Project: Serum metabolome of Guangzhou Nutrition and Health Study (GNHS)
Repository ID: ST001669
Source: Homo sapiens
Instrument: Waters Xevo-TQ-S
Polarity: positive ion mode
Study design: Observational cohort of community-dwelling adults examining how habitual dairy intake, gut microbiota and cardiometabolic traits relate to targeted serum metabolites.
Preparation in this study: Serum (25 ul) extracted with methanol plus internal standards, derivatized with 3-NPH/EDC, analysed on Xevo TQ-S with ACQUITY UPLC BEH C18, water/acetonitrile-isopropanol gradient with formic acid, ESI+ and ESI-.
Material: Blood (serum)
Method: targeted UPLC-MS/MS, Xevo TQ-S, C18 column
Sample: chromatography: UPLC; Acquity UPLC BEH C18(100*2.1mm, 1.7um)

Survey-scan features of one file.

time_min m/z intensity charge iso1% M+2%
12.45 451.300 5.9e3 - - -
12.50 451.300 4.1e3 - - -
12.52 401.100 8.3e3 - - -
12.53 387.100 9.5e3 - - -
12.54 399.100 1.4e5 - - -
12.55 451.300 5.8e3 - - -
12.60 257.100 8.3e3 - - -
12.60 583.200 5.4e3 - - -
12.61 387.100 7.8e3 - - -
12.71 451.300 3.8e3 - - -
12.74 538.080 7.9e3 - - -
12.75 387.100 4.6e3 - - -
12.82 401.100 7.9e3 - - -
12.84 538.080 1.5e4 - - -
12.87 561.200 1.0e4 - - -
12.87 387.100 8.2e3 - - -
12.98 387.100 4.2e3 - - -
